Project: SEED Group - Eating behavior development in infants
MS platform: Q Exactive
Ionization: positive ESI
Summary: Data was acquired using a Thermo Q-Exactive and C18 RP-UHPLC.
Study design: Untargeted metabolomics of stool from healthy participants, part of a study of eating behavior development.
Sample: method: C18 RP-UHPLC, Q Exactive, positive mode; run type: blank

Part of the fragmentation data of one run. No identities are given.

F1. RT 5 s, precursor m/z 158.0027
55.9348 | 873 / 78.9971 | 1104 / 97.0076 | 4250 / 106.9919 | 4943 / 125.0024 | 9999 / 128.9506 | 959 / 135.9453 | 503 / 146.9612 | 540

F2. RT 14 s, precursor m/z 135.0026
56.9653 | 1814 / 72.9374 | 338 / 84.9598 | 9999 / 92.9498 | 511 / 97.0077 | 1395 / 97.0229 | 691 / 102.0150 | 455 / 102.9703 | 2162 / 111.0203 | 1307 / 113.9637 | 547 / 116.0706 | 313 / 120.0256 | 338 / 120.9807 | 1008 / 125.0024 | 511 / 128.0192 | 398

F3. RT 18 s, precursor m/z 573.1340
158.9966 | 789 / 170.9965 | 1467 / 177.0070 | 665 / 185.0119 | 833 / 189.0067 | 922 / 194.9966 | 531 / 213.0071 | 609 / 219.0179 | 1647 / 261.0278 | 6371 / 273.0272 | 476 / 279.0383 | 9999 / 291.0378 | 639 / 321.0492 | 2149 / 333.0493 | 1518 / 407.0872 | 900 / 425.0969 | 1999 / 467.1068 | 736 / 527.1265 | 702

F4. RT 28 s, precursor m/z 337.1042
84.9601 | 518 / 141.0401 | 408 / 258.9380 | 489 / 262.9097 | 436 / 286.9326 | 2206 / 290.8962 | 9999 / 291.8977 | 1412 / 294.9181 | 660 / 295.9182 | 1867 / 296.9155 | 3286 / 308.9083 | 9525 / 309.9092 | 1465 / 314.8835 | 1509 / 314.9271 | 5473 / 318.9070 | 3542 / 320.8855 | 499 / 332.8852 | 497 / 337.1042 | 6713

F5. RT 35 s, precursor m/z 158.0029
55.9349 | 523 / 78.9972 | 1027 / 97.0076 | 4189 / 106.9920 | 4772 / 125.0025 | 9999 / 128.9507 | 601 / 146.9613 | 350

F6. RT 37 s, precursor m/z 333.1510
60.0447 | 321 / 68.9581 | 250 / 84.9599 | 967 / 85.9325 | 236 / 135.0030 | 4074 / 149.0603 | 1880 / 227.2008 | 3791 / 236.9649 | 481 / 264.9313 | 338 / 293.8872 | 281 / 302.8940 | 583 / 310.3771 | 1356 / 319.3817 | 1236 / 320.8872 | 587 / 321.8800 | 347 / 333.1521 | 9999

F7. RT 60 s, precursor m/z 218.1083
84.9598 | 4719 / 88.9526 | 555 / 102.9702 | 913 / 162.9212 | 589 / 172.9535 | 837 / 180.9315 | 1290 / 182.9362 | 1051 / 191.9413 | 4556 / 192.9411 | 595 / 194.9437 | 3461 / 195.9427 | 562 / 199.9968 | 1006 / 200.1280 | 9999 / 200.1650 | 1005 / 200.9259 | 1881 / 200.9466 | 2311 / 208.9261 | 662 / 218.1083 | 4856

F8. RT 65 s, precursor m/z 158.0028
55.9348 | 511 / 78.9971 | 908 / 97.0076 | 4248 / 106.9919 | 4650 / 125.0024 | 9999 / 128.9506 | 569 / 146.9612 | 345

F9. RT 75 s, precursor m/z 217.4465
56.9653 | 527 / 72.0809 | 518 / 84.9597 | 6502 / 102.9701 | 1214 / 120.9810 | 487 / 161.9581 | 919 / 170.9628 | 495 / 182.9361 | 1832 / 191.9412 | 5876 / 194.9435 | 4591 / 198.9969 | 758 / 199.9960 | 972 / 200.1280 | 9999 / 200.1647 | 693 / 200.9465 | 3235 / 205.9394 | 766

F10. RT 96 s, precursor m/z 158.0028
55.9348 | 452 / 78.9971 | 903 / 97.0075 | 4226 / 106.9918 | 4484 / 125.0024 | 9999 / 128.9505 | 522 / 146.9612 | 351

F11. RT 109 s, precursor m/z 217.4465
56.9652 | 708 / 72.0810 | 513 / 84.9598 | 5521 / 102.9702 | 1128 / 149.0124 | 605 / 161.9581 | 989 / 182.9360 | 1817 / 189.0065 | 467 / 191.9413 | 5394 / 192.9396 | 511 / 194.9435 | 4092 / 198.9976 | 680 / 199.9970 | 853 / 200.1280 | 9999 / 200.1644 | 657 / 200.9466 | 3305 / 205.9389 | 819 / 214.9444 | 486

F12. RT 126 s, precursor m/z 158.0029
78.9972 | 958 / 97.0076 | 4167 / 106.9920 | 4553 / 125.0026 | 9999 / 128.9507 | 370

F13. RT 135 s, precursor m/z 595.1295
165.8125 | 306 / 204.0434 | 384 / 279.0908 | 528 / 317.0464 | 9999 / 318.0487 | 363 / 335.0477 | 1749 / 344.0547 | 1406 / 353.0612 | 2225 / 371.0700 | 1811 / 465.0827 | 320 / 485.3025 | 1570 / 486.3011 | 326

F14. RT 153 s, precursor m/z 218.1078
56.9652 | 656 / 81.0337 | 596 / 84.9597 | 3045 / 88.9526 | 698 / 102.9704 | 638 / 149.0122 | 705 / 172.9528 | 893 / 180.9313 | 977 / 191.9414 | 3285 / 194.9440 | 2062 / 199.9964 | 844 / 200.1281 | 9999 / 200.1645 | 538 / 200.9257 | 1080 / 200.9466 | 1571 / 201.1316 | 618 / 208.9261 | 722 / 218.1084 | 5903

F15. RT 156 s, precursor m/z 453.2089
53.9081 | 54 / 53.9223 | 51 / 71.9633 | 54 / 75.0939 | 60 / 171.1381 | 311 / 282.9030 | 71 / 394.2131 | 482 / 394.8438 | 373 / 395.2161 | 108 / 412.8557 | 415 / 416.8617 | 74 / 453.2101 | 9999

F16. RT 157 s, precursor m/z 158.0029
78.9972 | 945 / 97.0076 | 4184 / 106.9920 | 4738 / 124.0463 | 444 / 125.0026 | 9999

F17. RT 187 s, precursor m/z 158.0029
78.9972 | 1002 / 97.0076 | 4218 / 106.9919 | 4748 / 125.0025 | 9999

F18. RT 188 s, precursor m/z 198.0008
84.9598 | 457 / 106.9920 | 638 / 125.0026 | 1427 / 156.9744 | 742 / 158.0030 | 661 / 174.9850 | 9999 / 175.9554 | 319 / 176.0130 | 400 / 179.9904 | 359 / 198.0009 | 3449

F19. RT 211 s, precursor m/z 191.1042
56.9652 | 946 / 84.9597 | 9999 / 88.9527 | 521 / 102.9702 | 2085 / 120.9808 | 776 / 128.0192 | 3840 / 143.9970 | 601 / 146.0297 | 911 / 146.0966 | 580 / 161.9580 | 2519 / 167.9771 | 631 / 169.0400 | 656 / 170.9631 | 1176 / 175.9552 | 698 / 176.9383 | 619 / 176.9545 | 1444 / 177.9524 | 767 / 185.9601 | 584

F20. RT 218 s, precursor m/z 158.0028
78.9971 | 900 / 97.0075 | 4389 / 106.9918 | 4472 / 125.0024 | 9999 / 130.0093 | 309

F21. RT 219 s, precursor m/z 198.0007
84.9598 | 612 / 97.0076 | 333 / 106.9919 | 1053 / 125.0025 | 2097 / 156.9743 | 779 / 158.0028 | 1023 / 174.9849 | 9999 / 175.9553 | 341 / 176.0128 | 603 / 179.9902 | 400 / 198.0008 | 3403

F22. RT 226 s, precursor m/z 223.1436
84.9599 | 469 / 113.9636 | 454 / 141.9589 | 530 / 155.9747 | 473 / 158.9702 | 328 / 159.9688 | 501 / 174.9839 | 481 / 176.9806 | 9999 / 177.0063 | 354 / 177.9800 | 418 / 181.1335 | 568 / 181.9856 | 716 / 194.9911 | 1488 / 195.1492 | 506 / 199.9965 | 9555 / 200.9722 | 330 / 200.9973 | 451 / 223.1439 | 572

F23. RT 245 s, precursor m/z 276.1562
204.9334 | 309 / 225.0435 | 1649 / 234.9515 | 9999 / 235.9507 | 1014 / 243.0535 | 857 / 252.9620 | 803 / 257.9675 | 1684 / 276.1565 | 1115

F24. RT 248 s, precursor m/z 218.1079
84.0809 | 427 / 84.9597 | 3060 / 88.9525 | 347 / 102.9699 | 343 / 149.0122 | 421 / 154.9416 | 885 / 172.9529 | 2060 / 177.0068 | 739 / 180.9313 | 1126 / 190.9623 | 802 / 191.9406 | 442 / 194.9434 | 361 / 199.9964 | 789 / 200.1280 | 9999 / 200.1656 | 439 / 200.9258 | 1175 / 201.1311 | 397 / 218.1082 | 6554

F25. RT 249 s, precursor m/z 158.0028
78.9971 | 837 / 97.0075 | 4155 / 106.9919 | 4170 / 125.0024 | 9999

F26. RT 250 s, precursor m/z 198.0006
84.9597 | 827 / 97.0075 | 474 / 106.9918 | 1357 / 125.0024 | 3432 / 156.9742 | 918 / 158.0027 | 1593 / 174.9848 | 9999 / 175.9555 | 501 / 175.9843 | 330 / 176.0129 | 787 / 179.9901 | 412 / 198.0007 | 3667

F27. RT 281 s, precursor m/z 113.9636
62.0241 | 408 / 70.0290 | 593 / 71.0293 | 9999 / 72.9373 | 925 / 80.0345 | 1843 / 84.9598 | 402 / 90.9476 | 467 / 96.0080 | 365 / 100.0242 | 481

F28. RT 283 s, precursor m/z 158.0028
78.9971 | 834 / 84.9597 | 345 / 97.0076 | 4218 / 102.0913 | 555 / 106.9919 | 4260 / 112.1119 | 409 / 125.0024 | 9999

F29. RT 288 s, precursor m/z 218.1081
56.9653 | 323 / 84.9599 | 1804 / 106.0136 | 464 / 154.9415 | 821 / 172.9529 | 1957 / 180.9318 | 926 / 199.9964 | 1026 / 200.1280 | 9999 / 200.9264 | 1036 / 201.1319 | 719 / 218.1083 | 5911

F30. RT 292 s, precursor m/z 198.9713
74.0967 | 504 / 78.9972 | 409 / 84.9597 | 1695 / 97.0076 | 1562 / 102.9702 | 355 / 106.9919 | 4519 / 125.0025 | 9999 / 128.9506 | 312 / 158.0028 | 4279 / 163.9629 | 320 / 174.9849 | 3579 / 175.9554 | 876 / 176.0129 | 2676 / 176.9807 | 982 / 184.9606 | 494

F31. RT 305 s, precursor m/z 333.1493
135.0029 | 1492 / 149.0596 | 536 / 225.1165 | 390 / 227.2007 | 1448 / 236.9650 | 319 / 243.1267 | 1913 / 261.1375 | 992 / 269.1053 | 2724 / 287.1161 | 9999 / 288.1194 | 886 / 305.1262 | 904 / 310.1321 | 355 / 333.1512 | 2475

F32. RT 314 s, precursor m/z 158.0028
78.9971 | 760 / 84.9597 | 501 / 86.0965 | 306 / 90.9766 | 333 / 97.0076 | 4301 / 102.0913 | 321 / 106.9919 | 4250 / 112.0757 | 437 / 112.1120 | 730 / 125.0025 | 9999

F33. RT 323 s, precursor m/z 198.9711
74.0966 | 809 / 84.9597 | 1719 / 97.0076 | 1672 / 102.9702 | 386 / 106.9919 | 4148 / 125.0025 | 9999 / 128.9508 | 420 / 158.0027 | 4362 / 163.9627 | 351 / 170.1176 | 309 / 174.9848 | 2553 / 175.9554 | 1108 / 176.0129 | 2668 / 176.9808 | 980 / 184.9606 | 540

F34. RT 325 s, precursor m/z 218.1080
72.0809 | 337 / 84.9598 | 1071 / 87.0441 | 316 / 95.0490 | 359 / 105.0333 | 355 / 149.0121 | 407 / 154.9424 | 777 / 172.9524 | 2354 / 180.9313 | 445 / 199.9965 | 468 / 200.1279 | 9999 / 200.9252 | 474 / 201.1319 | 393 / 218.1085 | 6591

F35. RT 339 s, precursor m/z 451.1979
237.2928 | 532 / 336.8619 | 801 / 344.9300 | 643 / 387.1505 | 2132 / 405.1616 | 9999 / 410.1649 | 666 / 423.1689 | 773 / 445.4444 | 605

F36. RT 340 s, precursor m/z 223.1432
73.0287 | 435 / 113.9636 | 1755 / 131.9744 | 646 / 136.1120 | 406 / 141.9585 | 1529 / 155.9746 | 1640 / 156.9826 | 501 / 158.9708 | 414 / 159.9690 | 1983 / 176.9805 | 9867 / 177.9563 | 876 / 181.1335 | 710 / 181.9861 | 582 / 194.9914 | 1714 / 195.1487 | 923 / 199.9964 | 9999 / 200.9723 | 1081 / 223.1440 | 951

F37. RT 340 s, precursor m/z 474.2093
232.9288 | 532 / 250.9392 | 355 / 351.1279 | 520 / 387.1512 | 3955 / 405.1619 | 9999 / 406.1666 | 890 / 410.1680 | 318 / 423.1708 | 1229 / 428.1786 | 1238

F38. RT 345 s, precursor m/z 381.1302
66.9656 | 594 / 160.1011 | 750 / 171.1383 | 812 / 231.1784 | 800 / 278.1656 | 721 / 312.8764 | 5029 / 334.8604 | 1725 / 340.8740 | 1269 / 362.8559 | 1089 / 381.1318 | 9999

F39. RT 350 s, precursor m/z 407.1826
72.0809 | 427 / 90.9764 | 570 / 135.0035 | 544 / 145.8439 | 419 / 323.7484 | 420 / 335.3409 | 1977 / 336.3466 | 629 / 407.1828 | 9999

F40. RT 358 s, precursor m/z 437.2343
59.0594 | 197 / 87.9335 | 222 / 199.1695 | 929 / 221.9458 | 241 / 227.2001 | 1142 / 322.8677 | 465 / 355.2168 | 287 / 368.8763 | 1488 / 378.8705 | 1449 / 396.8828 | 416 / 437.2384 | 9999

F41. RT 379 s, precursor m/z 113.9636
62.0241 | 450 / 70.0290 | 496 / 71.0294 | 9999 / 72.9374 | 343 / 80.0345 | 1881 / 100.0243 | 478

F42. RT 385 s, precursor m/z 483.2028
104.1072 | 311 / 162.9462 | 302 / 180.9572 | 1423 / 198.9676 | 5039 / 216.9783 | 1876 / 227.2005 | 1841 / 228.2043 | 417 / 281.0449 | 2505 / 299.0557 | 3017 / 337.1082 | 9999 / 338.1123 | 488 / 355.1190 | 3200 / 483.2020 | 2077

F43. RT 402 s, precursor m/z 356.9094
90.9767 | 9999 / 220.9349 | 6801 / 288.9216 | 1564 / 320.8597 | 444

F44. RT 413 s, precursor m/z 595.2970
104.1074 | 611 / 130.8356 | 623 / 273.9908 | 656 / 281.2145 | 584 / 287.0358 | 1318 / 305.0473 | 4379 / 460.6675 | 671 / 475.1940 | 1335 / 549.2650 | 3156 / 567.2762 | 9999 / 568.2836 | 1228

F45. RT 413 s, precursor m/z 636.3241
89.0594 | 344 / 287.0345 | 411 / 305.0455 | 1439 / 419.1329 | 314 / 454.3272 | 317 / 475.1874 | 565 / 513.2405 | 398 / 549.2622 | 3635 / 550.2661 | 303 / 567.2753 | 9999 / 568.2794 | 1319 / 590.2886 | 377

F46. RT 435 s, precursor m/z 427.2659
51.0128 | 486 / 137.0727 | 690 / 138.0822 | 566 / 171.1380 | 2849 / 186.8896 | 788 / 250.9385 | 801 / 304.3134 | 761 / 313.1292 | 695 / 334.3493 | 704 / 339.4098 | 702 / 348.3464 | 882 / 362.8484 | 1366 / 427.2638 | 9999

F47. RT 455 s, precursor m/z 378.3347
74.9863 | 496 / 80.0275 | 503 / 106.9504 | 1360 / 227.1999 | 5248 / 228.2031 | 1147 / 255.2311 | 906 / 301.9546 | 533 / 307.3117 | 659 / 308.9087 | 609 / 360.8522 | 922 / 378.3347 | 9999

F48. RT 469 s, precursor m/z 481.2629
75.9134 | 728 / 199.1684 | 1330 / 202.0982 | 826 / 227.2008 | 1318 / 241.0785 | 745 / 481.2614 | 9999

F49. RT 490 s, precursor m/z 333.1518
59.0550 | 202 / 62.9820 | 267 / 82.0283 | 248 / 90.9767 | 219 / 128.9545 | 252 / 129.9877 | 1645 / 149.0598 | 1081 / 185.8900 | 250 / 227.2011 | 2905 / 228.9256 | 230 / 291.8645 | 392 / 333.1517 | 9999

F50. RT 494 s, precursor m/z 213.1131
51.9486 | 3493 / 55.9666 | 3654 / 72.0810 | 9999 / 84.0809 | 7543 / 86.0964 | 7885 / 98.0968 | 5829 / 126.0544 | 8442 / 126.0910 | 5952 / 168.0656 | 5878 / 168.1022 | 5180 / 184.2058 | 8520 / 196.0974 | 8651 / 198.1126 | 6279 / 198.1485 | 5371

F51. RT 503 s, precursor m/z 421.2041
80.9480 | 477 / 86.0966 | 592 / 90.9767 | 2032 / 102.0231 | 446 / 146.9810 | 529 / 156.9410 | 476 / 216.9247 | 532 / 227.2002 | 5136 / 284.8145 | 636 / 321.1404 | 655 / 335.3418 | 2099 / 336.3441 | 746 / 351.8103 | 451 / 421.2020 | 9999

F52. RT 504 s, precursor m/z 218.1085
80.9483 | 548 / 82.9451 | 6559 / 90.9764 | 2240 / 100.0430 | 576 / 100.0501 | 454 / 100.1121 | 585 / 106.9866 | 561 / 143.8689 | 606 / 200.1281 | 9129 / 212.1728 | 600 / 218.1081 | 9999

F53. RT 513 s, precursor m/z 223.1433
102.9481 | 736 / 113.9636 | 988 / 114.9482 | 868 / 132.9587 | 1424 / 137.9641 | 1909 / 141.9588 | 1268 / 153.9594 | 754 / 155.9747 | 9999 / 156.9829 | 2710 / 159.9462 | 834 / 159.9689 | 1611 / 174.9930 | 1748 / 177.9565 | 5790 / 181.1339 | 708 / 182.9621 | 376 / 195.1493 | 941 / 200.9724 | 7582 / 223.1429 | 2167

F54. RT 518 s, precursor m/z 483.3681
131.8529 | 348 / 140.1664 | 314 / 184.8898 | 353 / 227.2008 | 3161 / 228.2036 | 543 / 284.8127 | 324 / 435.2593 | 317 / 483.3659 | 9999

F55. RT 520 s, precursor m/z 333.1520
62.9821 | 356 / 69.9190 | 276 / 70.0794 | 286 / 90.0502 | 397 / 90.9764 | 410 / 129.9876 | 2800 / 149.0602 | 381 / 205.7916 | 307 / 208.9332 | 296 / 227.2007 | 2215 / 307.7448 | 319 / 333.1523 | 9999

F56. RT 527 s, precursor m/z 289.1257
54.9346 | 197 / 66.9178 | 226 / 72.0194 | 217 / 90.9766 | 1103 / 107.9672 | 376 / 129.1499 | 273 / 131.1287 | 274 / 152.8241 | 251 / 214.1086 | 280 / 289.1257 | 9999

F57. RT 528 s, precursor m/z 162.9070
101.0534 | 3909 / 105.0333 | 4282 / 116.0532 | 5424 / 121.0648 | 9999 / 122.0712 | 5362 / 162.9073 | 7102
